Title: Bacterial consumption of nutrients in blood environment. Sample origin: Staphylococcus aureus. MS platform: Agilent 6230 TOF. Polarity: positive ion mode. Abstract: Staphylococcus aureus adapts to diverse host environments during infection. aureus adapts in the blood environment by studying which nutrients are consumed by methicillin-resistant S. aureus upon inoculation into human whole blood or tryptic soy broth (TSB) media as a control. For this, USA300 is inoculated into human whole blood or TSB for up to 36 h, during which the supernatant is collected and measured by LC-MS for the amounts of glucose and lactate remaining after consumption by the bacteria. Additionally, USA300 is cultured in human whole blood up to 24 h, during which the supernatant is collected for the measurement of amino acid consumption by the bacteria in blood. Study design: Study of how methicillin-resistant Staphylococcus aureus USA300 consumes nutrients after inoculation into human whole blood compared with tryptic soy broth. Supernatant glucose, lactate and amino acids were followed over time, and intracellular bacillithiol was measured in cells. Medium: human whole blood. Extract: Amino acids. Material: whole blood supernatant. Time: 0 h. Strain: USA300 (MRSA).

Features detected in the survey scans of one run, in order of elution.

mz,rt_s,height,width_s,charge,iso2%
327.076,1134,1.1e4,209,-,-
297.145,1135,9.9e3,22,-,-
296.158,1135,7.8e3,29,-,-
195.097,1137,3.7e4,48,-,-
280.162,1137,1.0e4,11,-,-
224.104,1137,8.0e3,28,-,-
232.105,1138,1.4e4,7,-,-
200.052,1138,1.3e4,13,-,-
294.012,1138,8.0e3,22,-,-
175.032,1138,8.0e3,8,-,-
149.579,1139,1.3e4,164,-,-
305.115,1139,1.2e4,114,-,-
142.072,1139,1.1e4,7,-,-
314.001,1139,1.0e4,9,-,-
236.105,1139,1.0e4,9,-,-
189.062,1139,8.2e3,33,-,-
127.068,1140,3.5e4,15,-,-
279.109,1142,1.2e4,37,-,-
252.989,1142,8.4e3,66,-,-
248.086,1143,1.3e4,31,-,-
76.034,1144,2.1e4,43,-,-
232.150,1144,8.2e3,10,-,-
246.065,1145,2.3e4,62,-,-
262.084,1145,1.2e4,9,-,-
307.125,1145,1.1e4,25,-,-
178.117,1145,9.3e3,12,-,-
302.972,1145,8.8e3,47,-,-
178.121,1146,1.1e4,31,-,-
254.112,1146,9.9e3,27,-,-
172.088,1147,1.1e4,87,-,-
272.965,1148,8.4e3,241,-,-
285.112,1149,1.4e4,18,-,-
104.059,1149,9.6e3,51,-,-
315.030,1149,9.0e3,13,-,-
159.007,1150,1.9e4,27,-,-
280.156,1150,1.1e4,10,-,-
228.096,1152,2.8e4,114,-,-
170.075,1152,1.5e4,267,-,-
199.085,1152,1.1e4,19,-,-
291.102,1152,1.1e4,32,-,-
212.104,1152,1.0e4,118,-,-
236.108,1152,9.9e3,19,-,-
302.129,1152,9.3e3,278,-,-
296.157,1152,7.9e3,8,-,-
293.128,1153,1.9e4,15,-,-
322.184,1153,1.9e4,20,-,-
127.031,1154,3.9e4,12,-,-
127.068,1154,3.5e4,12,-,-
249.106,1154,2.2e4,99,-,-
76.037,1155,1.9e4,15,-,-
84.994,1155,1.6e4,16,-,-
204.023,1155,1.1e4,27,-,-
216.085,1155,9.1e3,12,-,-
294.014,1156,8.4e3,31,-,-
277.175,1157,7.9e3,47,-,-
108.106,1158,1.1e4,241,-,-
204.124,1159,1.0e4,195,-,-
327.143,1159,9.6e3,41,-,-
223.101,1160,2.1e4,60,-,-
205.057,1161,1.6e4,119,-,-
248.087,1161,1.3e4,26,-,-
142.068,1161,1.0e4,7,-,-
199.127,1161,9.8e3,137,-,-
150.570,1161,8.8e3,76,-,-
337.056,1164,9.5e3,11,-,-
178.118,1164,9.2e3,8,-,-
236.102,1164,9.1e3,8,-,-
276.092,1164,9.1e3,10,-,-
232.106,1165,1.6e4,26,-,-
246.123,1165,1.3e4,16,-,-
399.245,1165,8.3e3,34,-,-
233.076,1167,1.6e4,57,-,-
281.132,1167,1.1e4,37,-,-
277.108,1167,1.0e4,25,-,-
235.105,1168,1.4e4,20,-,-
142.071,1168,1.0e4,13,-,-
219.057,1168,9.2e3,7,-,-
209.184,1168,8.3e3,47,-,-
241.093,1171,3.2e4,11,-,-
182.104,1171,2.7e4,236,-,-
76.034,1171,2.0e4,8,-,-
287.091,1171,1.5e4,17,-,-
254.112,1171,9.3e3,11,-,-
278.213,1173,2.1e4,10,-,-
176.139,1173,8.1e3,279,-,-
236.111,1174,1.2e4,10,-,-
327.145,1174,1.0e4,17,-,-
178.123,1174,1.0e4,10,-,-
291.100,1175,1.1e4,9,-,-
302.971,1175,8.4e3,11,-,-
171.089,1177,2.0e4,101,-,-
232.103,1177,1.5e4,10,-,-
276.088,1177,9.4e3,14,-,-
352.955,1177,8.5e3,87,-,-
205.057,1178,1.6e4,40,-,-
204.020,1179,9.8e3,15,-,-
241.097,1180,3.5e4,22,-,-
159.005,1181,1.8e4,24,-,-
307.124,1181,1.2e4,14,-,-
192.082,1181,1.1e4,7,-,-
